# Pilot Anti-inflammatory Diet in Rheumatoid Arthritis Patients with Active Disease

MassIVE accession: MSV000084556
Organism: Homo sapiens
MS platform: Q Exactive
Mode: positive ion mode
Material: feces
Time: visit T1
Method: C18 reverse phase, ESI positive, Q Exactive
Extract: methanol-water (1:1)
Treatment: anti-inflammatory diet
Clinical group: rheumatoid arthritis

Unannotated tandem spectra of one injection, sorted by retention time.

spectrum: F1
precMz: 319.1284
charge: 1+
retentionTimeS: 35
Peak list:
86.0971 21
211.0866 323
223.0862 41
229.0971 52
253.0971 20
257.0920 139
283.1080 21
301.1182 970
319.1327 1000
END

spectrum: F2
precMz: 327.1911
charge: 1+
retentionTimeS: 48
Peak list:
70.0659 117
72.0819 50
84.0815 70
86.0972 96
101.0607 60
103.9202 40
116.0713 42
120.0819 58
127.0401 60
129.1031 73
130.0869 47
209.1289 86
227.1392 64
327.1912 1000
END

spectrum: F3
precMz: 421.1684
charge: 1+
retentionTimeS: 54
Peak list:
70.0658 58
72.0815 64
99.9973 47
101.0598 62
214.1071 154
221.8495 50
304.1386 147
310.1404 62
347.1320 89
348.9819 59
421.1674 1000
END

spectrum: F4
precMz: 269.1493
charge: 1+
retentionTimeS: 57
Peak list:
70.0659 55
84.0814 64
110.0717 106
116.0703 38
117.8890 37
129.1024 44
129.1673 43
136.0762 68
139.0864 72
151.0866 51
156.0769 98
157.0609 103
223.1478 39
227.0658 98
251.1385 66
255.0619 75
269.1495 1000
END

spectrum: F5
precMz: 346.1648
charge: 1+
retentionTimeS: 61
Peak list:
55.0550 56
70.0659 86
72.0817 139
84.0814 56
86.0968 93
101.0606 68
118.0534 56
136.0757 83
185.0840 64
199.8654 60
285.1365 152
346.1658 1000
END

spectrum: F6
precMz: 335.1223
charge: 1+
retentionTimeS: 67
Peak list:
84.0815 197
86.0970 133
129.1019 74
144.9831 78
275.0998 268
277.9180 78
310.1229 91
335.1215 1000
END

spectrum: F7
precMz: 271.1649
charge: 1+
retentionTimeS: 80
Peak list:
69.0348 40
86.0970 133
126.0914 53
128.1434 45
136.0760 104
216.9100 46
271.1656 1000
END

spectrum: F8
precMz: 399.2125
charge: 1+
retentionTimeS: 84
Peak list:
57.0663 56
70.0659 83
84.0811 67
93.0501 58
187.1075 121
236.1177 68
299.1606 188
310.1484 110
399.2133 1000
END

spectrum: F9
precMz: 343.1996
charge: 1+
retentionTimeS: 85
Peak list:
70.0658 110
84.0814 84
86.0969 102
116.0708 39
129.1027 54
146.0927 61
168.0991 34
184.1551 39
196.1082 36
283.0594 77
297.9911 37
302.7976 39
310.1707 51
343.1963 1000
END

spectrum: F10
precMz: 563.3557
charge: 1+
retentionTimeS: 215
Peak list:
50.9092 47
68.8956 43
70.0658 104
84.0813 62
86.0969 82
91.9498 45
100.8710 42
124.0761 55
133.0654 61
134.0970 64
180.1020 111
235.7743 50
274.1665 78
301.1516 72
545.3519 61
563.3599 1000
END

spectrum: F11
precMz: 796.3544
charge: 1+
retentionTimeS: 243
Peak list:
70.0659 37
72.0813 46
84.0450 48
84.0815 38
86.0970 90
102.0962 36
110.1352 35
111.0446 36
150.0907 37
155.0712 43
180.1020 1000
299.1378 43
371.2616 38
444.1533 115
445.1614 76
504.1766 463
547.3630 42
END

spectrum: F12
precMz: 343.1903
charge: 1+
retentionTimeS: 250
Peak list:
67.0551 79
69.0706 103
79.0551 73
81.0707 104
91.0551 76
93.0703 95
95.0168 67
95.0860 314
105.0705 77
107.0863 98
109.1019 130
119.0863 181
121.1019 101
123.0445 168
133.1017 170
135.1172 82
145.1017 110
147.0809 64
147.1176 144
149.1327 85
161.1331 70
164.0706 75
165.0913 65
173.1340 65
179.1075 96
191.1064 281
201.1650 131
202.0840 118
240.2326 321
241.1226 311
269.1169 341
287.1281 91
297.1848 587
325.1437 86
325.1801 984
343.1936 1000
END

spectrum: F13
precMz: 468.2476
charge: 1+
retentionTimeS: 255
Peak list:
66.9451 37
163.0405 49
180.1017 63
285.1612 49
299.1765 201
343.1650 353
344.1729 1000
468.2439 230
END

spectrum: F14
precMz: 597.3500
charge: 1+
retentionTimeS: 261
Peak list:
124.0758 63
125.0793 26
180.1020 1000
181.1054 613
182.1077 163
303.1702 130
304.1736 188
305.1767 110
306.1894 21
END

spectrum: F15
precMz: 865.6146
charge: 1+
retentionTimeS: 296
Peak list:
80.9485 963
82.9455 20
437.2639 268
473.2404 551
473.3229 1000
END

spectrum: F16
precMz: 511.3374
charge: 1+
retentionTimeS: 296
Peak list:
81.0704 69
93.0704 92
429.2069 170
440.0558 72
467.3491 189
511.3410 1000
END

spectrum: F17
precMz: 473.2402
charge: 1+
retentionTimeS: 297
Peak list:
80.9485 1000
437.2642 146
473.2430 69
END

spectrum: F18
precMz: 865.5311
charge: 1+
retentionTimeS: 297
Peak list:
80.9485 1000
437.2633 224
473.2395 522
473.3223 461
END

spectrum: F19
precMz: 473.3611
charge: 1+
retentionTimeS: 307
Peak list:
80.9485 841
95.0861 1000
104.0171 593
109.1016 728
119.0846 993
121.1013 907
132.9120 665
149.0959 982
149.1324 631
165.0904 728
277.8152 585
404.9668 540
422.7703 817
426.2980 599
END

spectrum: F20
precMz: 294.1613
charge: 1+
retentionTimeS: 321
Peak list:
67.0553 50
81.0707 82
135.1805 69
143.9370 60
152.1150 70
168.1018 124
169.1060 87
294.1610 1000
END

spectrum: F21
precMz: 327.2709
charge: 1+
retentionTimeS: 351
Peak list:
61.9876 38
69.0705 59
77.0061 260
81.0708 63
95.0165 1000
95.0864 66
111.0820 41
135.0819 48
163.8845 42
229.2844 49
309.2617 48
310.2145 94
327.2719 326
END

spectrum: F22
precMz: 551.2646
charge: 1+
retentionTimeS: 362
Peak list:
147.0680 57
422.1607 54
423.2521 68
450.2398 69
495.2750 95
523.2697 209
551.2645 1000
END

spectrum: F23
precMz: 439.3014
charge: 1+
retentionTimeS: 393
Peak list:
54.0199 50
107.0865 67
149.1332 90
165.0917 96
189.1643 96
191.1809 108
203.1792 99
310.1906 116
439.3033 1000
END

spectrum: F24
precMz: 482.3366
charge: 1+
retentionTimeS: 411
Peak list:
310.1957 104
319.2599 228
370.8164 86
482.3348 1000
END

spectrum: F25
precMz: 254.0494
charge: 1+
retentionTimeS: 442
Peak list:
50.0202 117
57.9739 118
119.0500 124
129.0048 137
178.9801 155
179.1271 138
194.0173 159
195.0116 1000
END

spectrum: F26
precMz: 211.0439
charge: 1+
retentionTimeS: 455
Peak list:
59.0614 37
119.9579 66
120.9835 44
150.0663 155
151.0113 135
151.0702 87
152.0066 1000
168.0770 526
169.0806 274
194.0171 67
209.1720 38
END

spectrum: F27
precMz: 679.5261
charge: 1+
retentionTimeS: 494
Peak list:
142.9388 143
164.9210 67
321.2401 1000
397.2708 282
449.7808 60
679.5265 892
END

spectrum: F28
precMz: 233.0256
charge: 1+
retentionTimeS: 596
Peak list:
65.9627 39
71.9114 38
83.0610 100
87.9776 503
94.0367 53
104.0087 1000
105.0041 107
147.0142 261
148.0861 51
149.0904 56
150.0663 121
END

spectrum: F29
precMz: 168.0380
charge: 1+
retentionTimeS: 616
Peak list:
86.8965 50
116.0523 42
125.0824 942
126.0863 1000
144.1824 46
149.8700 40
END
